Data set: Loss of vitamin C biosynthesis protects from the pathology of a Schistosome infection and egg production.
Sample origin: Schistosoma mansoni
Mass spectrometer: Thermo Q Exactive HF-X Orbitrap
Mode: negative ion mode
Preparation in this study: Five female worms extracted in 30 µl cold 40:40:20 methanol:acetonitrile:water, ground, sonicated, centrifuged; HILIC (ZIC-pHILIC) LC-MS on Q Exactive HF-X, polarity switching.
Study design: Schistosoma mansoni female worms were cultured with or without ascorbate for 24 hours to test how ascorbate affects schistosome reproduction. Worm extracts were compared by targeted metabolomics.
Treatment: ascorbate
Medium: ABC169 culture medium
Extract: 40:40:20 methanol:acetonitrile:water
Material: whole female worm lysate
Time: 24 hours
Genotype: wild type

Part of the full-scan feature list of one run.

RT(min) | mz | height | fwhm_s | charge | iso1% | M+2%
13.21 | 94.993 | 3.3e5 | 41 | - | - | -
13.24 | 89.024 | 2.5e6 | 21 | - | - | -
13.24 | 94.981 | 2.2e6 | 18 | - | - | -
13.24 | 101.061 | 1.7e6 | 9 | - | - | -
13.30 | 165.015 | 3.3e5 | 13 | - | - | -
13.32 | 156.994 | 1.0e5 | 43 | - | - | -
13.36 | 94.981 | 2.1e6 | 6 | - | - | -
13.36 | 137.004 | 1.2e6 | 6 | - | - | -
13.40 | 89.024 | 2.4e6 | 5 | - | - | -
13.40 | 128.035 | 1.8e6 | 8 | - | - | -
13.40 | 165.015 | 2.7e5 | 25 | - | - | -
13.40 | 262.955 | 1.4e5 | 73 | - | - | -
13.42 | 220.945 | 1.2e5 | 85 | - | - | -
13.46 | 94.981 | 2.2e6 | 7 | - | - | -
13.46 | 101.061 | 1.9e6 | 20 | - | - | -
13.46 | 137.004 | 1.5e6 | 27 | - | - | -
13.46 | 199.134 | 1.5e5 | 82 | - | - | -
13.46 | 225.424 | 1.0e5 | 24 | - | - | -
13.48 | 89.024 | 2.4e6 | 8 | - | - | -
13.48 | 156.991 | 1.8e6 | 10 | - | - | -
13.48 | 179.056 | 1.6e6 | 21 | - | - | -
13.48 | 165.016 | 3.1e5 | 10 | - | - | -
13.48 | 165.024 | 2.8e5 | 8 | - | - | -
13.51 | 171.139 | 1.0e5 | 65 | - | - | -
13.51 | 95.980 | 9.4e4 | 84 | - | - | -
13.53 | 101.024 | 1.2e6 | 23 | - | - | -
13.53 | 166.054 | 6.6e5 | 264 | - | - | -
13.55 | 137.004 | 1.6e6 | 17 | - | - | -
13.55 | 154.966 | 9.9e4 | 81 | - | - | -
13.59 | 121.004 | 1.1e5 | 8 | - | - | -
13.61 | 179.056 | 1.4e6 | 10 | - | - | -
13.61 | 246.981 | 1.4e5 | 83 | - | - | -
13.61 | 223.020 | 1.3e5 | 114 | - | - | -
13.61 | 474.866 | 9.3e4 | 32 | - | - | -
13.63 | 270.102 | 5.6e5 | 264 | - | - | -
13.67 | 114.056 | 9.2e5 | 20 | - | - | -
13.69 | 156.991 | 1.7e6 | 13 | - | - | -
13.76 | 166.023 | 2.8e6 | 7 | 1 | 10 | -
13.76 | 165.023 | 2.6e5 | 21 | - | - | -
13.78 | 310.915 | 1.8e5 | 90 | - | - | -
13.78 | 196.904 | 1.2e5 | 7 | - | - | -
13.80 | 156.991 | 1.7e6 | 19 | - | - | -
13.80 | 238.892 | 6.1e5 | 12 | - | - | -
13.80 | 94.993 | 3.3e5 | 13 | - | - | -
13.80 | 137.940 | 2.5e5 | 143 | - | - | -
13.80 | 78.959 | 1.4e5 | 47 | - | - | -
13.82 | 94.981 | 2.2e6 | 19 | - | - | -
13.82 | 352.925 | 1.2e5 | 111 | - | - | -
13.86 | 89.024 | 2.6e6 | 24 | - | - | -
13.88 | 101.061 | 1.9e6 | 19 | - | - | -
13.88 | 99.009 | 1.6e5 | 51 | - | - | -
13.90 | 165.059 | 4.2e5 | 39 | - | - | -
13.96 | 210.932 | 3.0e5 | 121 | - | - | -
13.96 | 255.237 | 2.0e5 | 22 | - | - | -
13.96 | 194.910 | 1.1e5 | 28 | - | - | -
13.98 | 286.912 | 1.1e5 | 88 | - | - | -
14.00 | 370.881 | 1.7e5 | 102 | - | - | -
14.05 | 292.958 | 3.1e5 | 128 | - | - | -
14.07 | 89.024 | 2.4e6 | 15 | - | - | -
14.07 | 179.056 | 1.7e6 | 27 | - | - | -
14.07 | 101.024 | 1.2e6 | 17 | - | - | -
14.07 | 165.025 | 1.9e5 | 5 | - | - | -
14.09 | 165.059 | 3.8e5 | 22 | - | - | -
14.11 | 116.929 | 1.6e6 | 10 | - | - | -
14.13 | 94.981 | 2.2e6 | 19 | - | - | -
14.13 | 101.061 | 1.6e6 | 15 | - | - | -
14.13 | 94.993 | 3.7e5 | 17 | - | - | -
14.13 | 121.055 | 1.1e5 | 50 | - | - | -
14.15 | 137.004 | 1.7e6 | 9 | 1 | 3 | -
14.15 | 119.059 | 1.5e5 | 64 | - | - | -
14.17 | 299.002 | 1.8e5 | 71 | - | - | -
14.21 | 165.015 | 2.4e5 | 22 | - | - | -
14.21 | 102.020 | 1.8e5 | 120 | - | - | -
14.23 | 137.004 | 1.7e6 | 19 | - | - | -
14.25 | 94.981 | 2.0e6 | 8 | - | - | -
14.25 | 99.006 | 8.7e5 | 179 | - | - | -
14.27 | 94.993 | 3.4e5 | 19 | - | - | -
14.27 | 172.830 | 1.7e5 | 30 | - | - | -
14.27 | 165.030 | 1.0e5 | 5 | - | - | -
14.27 | 165.007 | 9.7e4 | 7 | - | - | -
14.29 | 119.036 | 3.2e5 | 9 | - | - | -
14.29 | 180.018 | 2.4e5 | 114 | - | - | -
14.29 | 165.023 | 2.3e5 | 32 | - | - | -
14.29 | 119.011 | 1.5e5 | 25 | - | - | -
14.29 | 334.969 | 9.9e4 | 28 | - | - | -
14.31 | 156.991 | 1.8e6 | 19 | - | - | -
14.31 | 135.945 | 6.2e5 | 264 | - | - | -
14.31 | 164.979 | 3.9e5 | 36 | - | - | -
14.31 | 170.833 | 3.6e5 | 65 | - | - | -
14.31 | 165.023 | 2.7e5 | 24 | - | - | -
14.31 | 263.035 | 2.6e5 | 104 | 1 | 13 | -
14.32 | 179.056 | 1.7e6 | 9 | - | - | -
14.32 | 99.009 | 1.6e5 | 23 | - | - | -
14.32 | 141.019 | 9.4e4 | 7 | - | - | -
14.34 | 407.902 | 2.3e5 | 108 | - | - | -
14.36 | 255.237 | 2.1e5 | 15 | - | - | -
14.36 | 165.024 | 1.8e5 | 20 | - | - | -
14.36 | 119.060 | 1.4e5 | 19 | - | - | -
14.36 | 209.934 | 9.5e4 | 39 | - | - | -
14.38 | 89.024 | 2.3e6 | 17 | - | - | -
14.40 | 214.981 | 5.7e5 | 150 | - | - | -
14.40 | 232.937 | 1.2e5 | 74 | - | - | -
14.42 | 156.991 | 1.7e6 | 9 | - | - | -
14.42 | 208.935 | 7.6e5 | 125 | - | - | -
14.42 | 196.970 | 1.9e5 | 112 | - | - | -
14.44 | 256.992 | 6.8e5 | 137 | - | - | -
14.44 | 172.970 | 4.0e5 | 129 | - | - | -
14.44 | 154.960 | 2.3e5 | 149 | - | - | -
14.46 | 101.061 | 1.8e6 | 17 | - | - | -
14.46 | 94.994 | 3.7e5 | 8 | - | - | -
14.48 | 406.902 | 1.1e6 | 124 | - | - | -
14.48 | 328.925 | 7.9e5 | 118 | 1 | 19 | 22
14.48 | 250.948 | 4.8e5 | 136 | - | - | -
14.48 | 408.899 | 2.0e5 | 46 | - | - | -
14.48 | 139.007 | 1.3e5 | 29 | - | - | -
14.50 | 168.836 | 1.9e5 | 75 | - | - | -
